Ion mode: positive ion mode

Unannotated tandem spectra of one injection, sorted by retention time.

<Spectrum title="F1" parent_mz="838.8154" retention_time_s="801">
<mz>226.9518 430.9149 362.9189 226.9669 566.8885 294.9427 702.8666 198.9575 362.9341 361.0193 216.9250 288.9198 486.9059 294.9290</mz>
<y>999 258 161 148 144 131 123 101 100 84 81 70 70 67</y>
</Spectrum>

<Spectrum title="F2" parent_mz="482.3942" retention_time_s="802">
<mz>283.1757 226.9533 245.1184 388.0117 288.9214 285.1761 345.8918 336.9246 387.9909 200.9495 276.8839 422.9981 242.9936 253.8771</mz>
<y>999 969 186 182 175 171 167 163 160 156 137 137 133 133</y>
</Spectrum>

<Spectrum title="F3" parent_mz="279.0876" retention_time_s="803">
<mz>219.0579 201.0452 203.0690 202.0490 250.1771 201.0801 220.0621 201.0689 245.0932 238.0556 260.0781 260.1694 261.1135 220.0349</mz>
<y>999 841 367 241 194 176 165 158 111 108 101 101 97 90</y>
</Spectrum>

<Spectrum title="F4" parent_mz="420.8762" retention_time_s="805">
<mz>216.9210 226.9508 239.1480 218.9204 322.9684 225.0519 204.9577 352.8951 284.9915 293.1784 226.9873 231.1065 375.7394 226.0427</mz>
<y>999 746 349 331 244 227 196 196 153 153 148 140 140 135</y>
</Spectrum>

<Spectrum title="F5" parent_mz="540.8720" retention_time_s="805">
<mz>336.9255 226.9515 200.9529 327.1931 327.2051 335.0277 328.2095 267.1013 247.0354 362.9002 311.0370 404.9218 216.9221 467.7985</mz>
<y>999 790 769 249 249 244 190 178 176 154 147 145 135 133</y>
</Spectrum>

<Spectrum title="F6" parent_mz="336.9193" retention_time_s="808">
<mz>225.0571 303.3061 297.9138 309.8818 257.1707 220.9327 226.0565 253.9966 200.9509 200.9661 275.0859 199.8890 213.0453 224.1136</mz>
<y>999 323 243 202 196 185 185 185 173 162 162 156 156 156</y>
</Spectrum>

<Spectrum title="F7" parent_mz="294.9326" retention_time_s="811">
<mz>225.0484 226.9498 203.0717 232.9205 243.0652 215.0654 204.0726 240.0887 279.2655 234.1674 252.9267 225.0795 227.0473 233.0771</mz>
<y>999 840 518 159 150 136 127 127 127 123 123 114 109 109</y>
</Spectrum>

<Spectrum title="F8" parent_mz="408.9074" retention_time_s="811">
<mz>195.1210 204.9562 272.9398 195.1495 195.1378 312.0352 407.3008 226.9474 226.9578 225.0519 288.9227 274.9305 266.0741 341.0491</mz>
<y>999 961 711 590 409 409 386 379 363 356 340 295 257 257</y>
</Spectrum>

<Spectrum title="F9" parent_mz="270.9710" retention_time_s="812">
<mz>225.0556 225.0681 226.0552 240.0935 269.3176 269.2121 203.1726 205.0775 240.1101 256.2681 215.1754 219.2159 254.2406 268.1833</mz>
<y>999 492 369 224 210 203 195 195 188 181 174 174 174 145</y>
</Spectrum>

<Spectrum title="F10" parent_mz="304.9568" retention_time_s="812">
<mz>245.1213 242.1012 246.1152 198.9487 303.1816 212.1324 194.9657 237.0764 195.9095 267.0714 225.0312 236.9044 285.0122 238.7576</mz>
<y>999 250 203 192 168 163 151 145 139 122 116 110 110 93</y>
</Spectrum>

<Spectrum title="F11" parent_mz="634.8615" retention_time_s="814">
<mz>226.9497 430.9191 362.9240 225.0516 498.9012 200.9513 431.9223 361.0290 216.9185 243.9371 362.9062 404.9074 198.9562 457.8836</mz>
<y>999 504 373 352 138 114 107 85 80 70 67 58 55 53</y>
</Spectrum>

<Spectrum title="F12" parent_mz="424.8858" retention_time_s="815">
<mz>245.1188 246.1220 288.9225 203.0733 239.1541 218.9229 220.9340 226.9506 245.1441 247.1174 355.0103 204.0704 295.6827 265.1859</mz>
<y>999 339 225 189 168 98 97 87 85 51 40 39 33 31</y>
</Spectrum>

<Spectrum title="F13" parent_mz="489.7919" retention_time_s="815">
<mz>226.9527 216.9222 225.0538 288.9185 216.9409 489.7989 232.9101 330.8120 218.9205 331.9205 272.9522 413.0264 352.9238 269.8655</mz>
<y>999 448 335 214 191 176 150 150 144 144 136 130 127 113</y>
</Spectrum>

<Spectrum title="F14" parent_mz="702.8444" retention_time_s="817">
<mz>226.9510 430.9155 498.8965 566.8849 362.9214 225.0542 200.9539 431.9157 216.9205 227.9534 362.9549 362.9737 497.0029 600.8809</mz>
<y>999 358 184 157 154 105 68 68 62 60 53 51 50 49</y>
</Spectrum>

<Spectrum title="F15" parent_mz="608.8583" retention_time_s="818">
<mz>336.9297 226.9517 200.9514 404.9172 362.9317 361.0212 225.0505 606.9388 379.0102 253.9470 198.9667 226.9668 549.8975 265.0489</mz>
<y>999 779 764 498 199 197 192 166 145 142 126 126 123 116</y>
</Spectrum>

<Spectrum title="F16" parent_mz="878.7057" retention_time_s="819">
<mz>597.4830 226.9529 621.4811 599.5006 575.5074 575.4924 576.5101 598.4818 576.5039 263.2336 362.9225 623.4990 875.7796 226.9682</mz>
<y>999 779 650 518 441 430 281 238 204 176 176 168 167 163</y>
</Spectrum>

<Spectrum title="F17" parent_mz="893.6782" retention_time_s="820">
<mz>226.9495 294.9297 362.9307 200.9520 565.0009 430.9162 198.9552 361.0349 225.0473 496.8998 336.9276 216.9258 362.9096 242.9236</mz>
<y>999 134 133 125 119 114 103 101 95 94 89 87 87 86</y>
</Spectrum>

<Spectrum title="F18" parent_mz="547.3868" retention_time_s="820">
<mz>305.1390 323.1503 306.1409 226.9512 336.8016 272.9424 372.8917 324.1633 211.0235 225.0582 323.1104 216.9231 412.8675 489.8038</mz>
<y>999 321 257 234 136 86 72 71 63 60 57 54 54 48</y>
</Spectrum>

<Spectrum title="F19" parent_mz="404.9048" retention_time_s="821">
<mz>200.9542 216.9231 341.0887 364.1276 367.0252 267.9301 310.9120 195.1197 361.3171 226.9551 242.9339 318.8764 357.1536 212.2684</mz>
<y>999 372 175 170 170 165 165 159 154 149 149 149 149 144</y>
</Spectrum>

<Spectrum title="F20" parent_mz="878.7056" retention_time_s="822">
<mz>597.4857 575.5053 621.4843 599.5026 226.9495 622.4857 598.4935 600.5024 576.4990 875.7725 263.2365 577.5134 227.9548 578.5134</mz>
<y>999 834 626 605 511 318 262 248 196 146 132 113 109 98</y>
</Spectrum>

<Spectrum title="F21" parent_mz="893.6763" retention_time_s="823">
<mz>226.9520 430.9127 242.9302 216.9275 267.9249 361.0257 362.9289 288.9168 514.8634 226.9855 472.8857 472.9022 300.8926 306.8913</mz>
<y>999 248 199 161 153 153 147 144 144 112 110 104 96 92</y>
</Spectrum>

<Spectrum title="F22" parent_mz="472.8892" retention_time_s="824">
<mz>200.9542 226.9531 225.0527 336.9256 268.8976 361.0410 270.9588 218.9304 270.9743 200.9911 407.0275 294.9212 379.0208 284.0775</mz>
<y>999 584 297 287 222 178 175 153 150 147 140 137 115 109</y>
</Spectrum>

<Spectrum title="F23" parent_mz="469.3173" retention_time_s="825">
<mz>200.9521 226.9513 245.1182 283.1738 262.9240 283.1917 413.2678 292.9290 218.9431 216.9220 263.1135 451.3691 198.8670 400.0179</mz>
<y>999 931 903 785 564 435 395 384 265 260 226 226 220 209</y>
</Spectrum>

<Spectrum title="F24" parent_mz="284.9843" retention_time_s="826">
<mz>216.9314 201.0616 267.2690 197.1864 265.2558 199.0480 283.2859 245.1460 195.0026 225.0519 196.9243 224.1113 269.2121 205.7840</mz>
<y>999 799 710 644 644 621 621 599 577 532 466 444 377 266</y>
</Spectrum>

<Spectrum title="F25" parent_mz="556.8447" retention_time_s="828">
<mz>226.9523 225.0562 226.9686 216.9266 226.9718 352.8961 288.9239 353.9099 371.2262 284.9890 422.9972 424.8998 270.9715 327.0135</mz>
<y>999 380 371 358 316 257 246 244 211 167 158 147 130 130</y>
</Spectrum>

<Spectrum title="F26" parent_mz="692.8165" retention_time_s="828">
<mz>226.9508 362.9189 225.0525 216.9267 232.9100 361.0271 488.8624 200.9566 390.8750 198.9552 300.8978 624.8287 566.8339 258.9573</mz>
<y>999 222 205 150 135 135 135 124 115 100 94 90 86 85</y>
</Spectrum>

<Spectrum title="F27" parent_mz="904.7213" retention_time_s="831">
<mz>226.9502 601.5229 621.4824 623.4984 602.5119 601.5406 599.5072 430.9199 600.4990 621.4653 265.2500 603.5214 900.8170 242.9277</mz>
<y>999 322 281 278 261 203 180 159 149 148 141 138 135 104</y>
</Spectrum>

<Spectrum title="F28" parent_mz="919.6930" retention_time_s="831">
<mz>226.9514 242.9252 216.9236 430.9139 362.9241 227.9579 294.9355 254.9527 450.9867 316.8596 361.0568 643.8395 710.8622 713.5054</mz>
<y>999 170 140 95 87 84 81 71 64 62 48 46 44 42</y>
</Spectrum>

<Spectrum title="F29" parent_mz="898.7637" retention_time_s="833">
<mz>601.5212 599.5068 226.9512 602.5258 600.5002 263.2358 265.2555 362.9272 430.9065 263.2481 227.9514 247.2461 264.2356 430.8325</mz>
<y>999 581 427 284 235 118 97 95 94 87 66 52 45 45</y>
</Spectrum>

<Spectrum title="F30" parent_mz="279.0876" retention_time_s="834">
<mz>201.0475 219.0571 202.0481 263.2203 209.0779 203.0526 220.0553 238.0485 203.0744 203.0853 277.2049 201.0768 219.0278 210.0795</mz>
<y>999 975 543 147 143 127 119 119 115 115 111 103 103 99</y>
</Spectrum>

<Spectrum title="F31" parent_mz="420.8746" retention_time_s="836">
<mz>216.9241 226.9517 218.9207 199.0531 322.9603 239.1561 395.0002 355.0092 390.9523 220.9350 219.0596 306.7772 239.1385 310.9255</mz>
<y>999 760 503 239 209 202 202 195 187 151 136 132 129 125</y>
</Spectrum>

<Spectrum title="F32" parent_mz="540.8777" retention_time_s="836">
<mz>336.9262 226.9500 200.9493 270.9755 335.0220 225.0601 379.0244 288.9241 404.9195 198.9529 327.2088 328.2113 278.8973 471.8241</mz>
<y>999 974 766 244 195 193 187 161 159 157 140 138 129 125</y>
</Spectrum>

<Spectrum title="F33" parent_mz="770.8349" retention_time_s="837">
<mz>226.9508 430.9115 498.8991 226.9672 225.0503 566.8818 362.9280 226.9846 306.8953 361.0293 294.9363 270.9781 518.9869 294.9136</mz>
<y>999 303 186 168 159 156 131 121 83 80 78 75 73 67</y>
</Spectrum>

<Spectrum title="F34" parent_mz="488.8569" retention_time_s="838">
<mz>226.9519 216.9205 225.0549 288.9244 226.9714 288.9200 362.9193 270.9843 422.9872 284.9152 284.9554 216.9634 238.9113 254.9710</mz>
<y>999 890 413 358 314 269 198 188 181 170 170 164 160 160</y>
</Spectrum>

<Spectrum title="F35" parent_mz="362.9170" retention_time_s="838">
<mz>226.9504 225.0536 254.9808 271.8735 312.1468 196.1195 301.1805 308.9098 194.9828 226.8974 227.0681 307.0722 309.0201 329.3124</mz>
<y>999 560 82 77 75 72 72 72 70 68 68 68 68 68</y>
</Spectrum>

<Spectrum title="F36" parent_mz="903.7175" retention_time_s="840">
<mz>226.9497 242.9246 362.9206 216.9242 518.9898 362.0357 430.9165 901.6988 566.9030 514.9654 498.8969 624.4835 490.8961 518.9313</mz>
<y>999 157 130 123 97 87 83 79 76 72 69 65 63 62</y>
</Spectrum>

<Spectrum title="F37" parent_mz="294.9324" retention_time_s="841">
<mz>226.9510 225.0522 219.1207 263.1980 251.1454 205.0600 238.9137 240.2406 277.2202 203.0766 223.8662 227.0681 231.0739 198.9228</mz>
<y>999 876 163 158 153 148 143 139 134 124 119 119 119 114</y>
</Spectrum>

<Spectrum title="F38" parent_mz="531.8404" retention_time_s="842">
<mz>226.9503 225.0551 489.8045 489.8093 200.9531 336.7998 361.0192 471.8232 498.9118 329.2093 426.8033 337.8071 294.9318 300.8911</mz>
<y>999 795 699 583 562 445 304 237 221 216 212 208 191 187</y>
</Spectrum>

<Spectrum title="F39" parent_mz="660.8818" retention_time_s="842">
<mz>226.9510 200.9542 361.0273 225.0535 203.0744 459.9715 572.8971 361.0505 331.0107 459.2854 352.8993 293.0506 422.9982 454.9541</mz>
<y>999 268 226 217 145 113 113 111 98 98 96 92 92 92</y>
</Spectrum>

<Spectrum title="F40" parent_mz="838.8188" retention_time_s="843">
<mz>226.9523 362.9262 294.9375 566.8922 702.8714 225.0546 227.9541 442.9111 634.8704 288.9500 430.9084 498.8849 632.8629 200.9597</mz>
<y>999 240 196 171 111 101 93 79 75 69 67 66 59 57</y>
</Spectrum>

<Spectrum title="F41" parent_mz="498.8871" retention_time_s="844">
<mz>226.9523 225.0544 362.9258 293.0409 361.0309 226.0512 430.9128 225.0687 227.9559 294.9364 226.9991</mz>
<y>999 260 108 80 68 62 52 48 45 45 31</y>
</Spectrum>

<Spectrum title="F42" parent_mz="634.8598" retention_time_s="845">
<mz>226.9514 362.9253 430.9111 430.9286 225.0532 198.9514 226.9732 361.0277 227.0500 518.9791 498.8908 227.9536 333.0342 317.0669</mz>
<y>999 713 521 249 183 160 160 99 95 84 83 71 63 62</y>
</Spectrum>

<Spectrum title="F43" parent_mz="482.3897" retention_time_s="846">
<mz>283.1752 226.9496 225.0560 232.9065 346.8872 354.8264 345.0853 248.0278 200.9473 306.9784 200.9565 350.2185 288.9227 294.0425</mz>
<y>999 576 222 148 143 132 130 124 108 92 90 90 87 87</y>
</Spectrum>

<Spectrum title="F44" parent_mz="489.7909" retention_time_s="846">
<mz>226.9534 216.9252 303.8986 361.0277 324.9511 327.0151 256.9669 288.9201 289.9226 293.0354 226.9966 225.0601 284.9536 272.9650</mz>
<y>999 647 198 185 164 164 154 154 147 140 127 123 123 120</y>
</Spectrum>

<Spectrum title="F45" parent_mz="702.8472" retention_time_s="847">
<mz>226.9517 430.9140 362.9213 225.0544 566.8852 361.0274 294.9362 293.0420 498.9059 634.8756 431.9171 216.9212 430.8880 458.0489</mz>
<y>999 533 224 136 127 97 82 70 68 57 53 51 51 51</y>
</Spectrum>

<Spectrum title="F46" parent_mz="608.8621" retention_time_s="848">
<mz>200.9528 226.9517 336.9280 225.0550 404.9143 311.0383 242.9231 362.9177 362.9318 472.8984 226.9673 226.9873 361.0305 607.3019</mz>
<y>999 845 768 651 623 404 293 287 271 253 216 200 194 182</y>
</Spectrum>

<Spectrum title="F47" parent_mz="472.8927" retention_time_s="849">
<mz>200.9529 226.9536 294.9160 225.0531 203.0651 336.9257 254.8852 311.0363 407.0193 200.9835 242.9240 251.8589 268.9409 414.3147</mz>
<y>999 344 332 330 189 150 134 132 123 121 121 121 112 109</y>
</Spectrum>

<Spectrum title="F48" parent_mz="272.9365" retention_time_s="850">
<mz>225.0519 255.1714 225.0641 199.0632 226.0520 197.1370 206.0982 212.9470 195.1175 254.1162 270.2831 204.9899 226.0658 254.2578</mz>
<y>999 389 320 267 252 236 229 221 214 214 206 191 191 191</y>
</Spectrum>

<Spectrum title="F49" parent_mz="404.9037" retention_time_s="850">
<mz>200.9528 339.0346 195.1281 267.9321 352.1750 325.1450 267.1289 283.2859 340.1620 220.9305 208.8920 225.0542 278.9126 279.8926</mz>
<y>999 301 229 202 145 141 137 133 126 122 118 114 114 114</y>
</Spectrum>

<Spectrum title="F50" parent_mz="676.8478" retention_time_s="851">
<mz>226.9511 200.9518 225.0494 362.9321 472.9035 495.2667 404.9141 336.9280 288.9303 498.8983 216.9216 496.8364 361.0389 663.4520</mz>
<y>999 438 265 258 207 205 185 154 132 131 109 105 102 102</y>
</Spectrum>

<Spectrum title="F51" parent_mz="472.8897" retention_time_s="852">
<mz>200.9503 226.9545 336.9257 361.0255 200.9823 225.0587 288.9201 407.0232 268.9585 379.0242 226.8988 232.9053 294.9120 245.1148</mz>
<y>999 214 205 142 134 125 97 95 83 80 77 74 74 53</y>
</Spectrum>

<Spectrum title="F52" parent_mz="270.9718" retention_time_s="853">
<mz>225.0564 226.0464 203.0723 228.1605 243.2084 210.1905 234.0855 253.2726 237.1825 266.1266 224.0907 211.1481 252.1775 267.0739</mz>
<y>999 461 176 155 155 150 145 145 140 135 129 119 119 119</y>
</Spectrum>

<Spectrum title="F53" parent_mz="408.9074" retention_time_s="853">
<mz>195.1210 379.0179 272.9474 225.0512 270.9768 196.1291 263.0639 311.0420 352.2382 387.1238 225.0680 226.9436 233.1566 362.3299</mz>
<y>999 309 258 241 160 146 136 133 122 119 116 116 112 112</y>
</Spectrum>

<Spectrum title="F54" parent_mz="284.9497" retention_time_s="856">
<mz>267.1467 245.1210 266.9814 255.9766 199.0588 216.9260 283.2061 208.0918 250.2147 283.1133 200.9683 197.1305 267.2866 204.9417</mz>
<y>999 630 493 438 424 410 397 383 383 383 356 342 342 329</y>
</Spectrum>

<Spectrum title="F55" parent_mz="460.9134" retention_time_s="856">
<mz>226.9486 225.0523 198.9561 256.9633 220.9381 265.0464 296.8447 200.9531 272.9408 334.9596 254.8879 332.9337 444.2520 198.9681</mz>
<y>999 719 264 217 191 179 179 170 166 166 157 140 140 132</y>
</Spectrum>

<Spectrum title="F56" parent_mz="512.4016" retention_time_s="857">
<mz>327.2010 328.2049 267.9193 203.0735 283.1674 240.9031 283.8075 306.8916 319.0683 336.8275 241.0248 485.8435 226.9509 324.9987</mz>
<y>999 424 320 272 260 238 225 221 216 216 212 212 208 203</y>
</Spectrum>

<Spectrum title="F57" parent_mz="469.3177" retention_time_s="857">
<mz>283.1807 245.1175 262.9186 225.0568 292.9221 226.9529 312.8058 246.1182 200.9546 345.1281 399.1306 208.8803 466.7937 329.1680</mz>
<y>999 760 300 287 278 235 217 213 182 169 165 156 156 148</y>
</Spectrum>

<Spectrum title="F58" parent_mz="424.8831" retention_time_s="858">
<mz>245.1183 220.9305 246.1234 288.9201 239.1487 203.0706 226.9466 263.1252 218.9187 288.9431 226.9651 204.0714 222.8889 245.1738</mz>
<y>999 271 264 263 244 190 103 83 61 60 58 47 39 38</y>
</Spectrum>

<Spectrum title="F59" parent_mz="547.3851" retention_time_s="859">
<mz>305.1389 226.9514 323.1483 225.0570 398.8317 211.0147 365.1915 471.7906 206.9068 272.9471 462.0110 274.9450 323.0852 361.0308</mz>
<y>999 740 311 173 154 108 108 106 105 105 105 103 98 98</y>
</Spectrum>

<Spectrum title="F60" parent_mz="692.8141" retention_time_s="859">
<mz>226.9536 216.9203 420.8866 430.9155 225.0577 420.8692 200.9541 498.8988 362.9210 328.0175 294.9373 200.9507 430.9621 361.0325</mz>
<y>999 429 377 336 239 239 226 217 201 182 179 176 173 171</y>
</Spectrum>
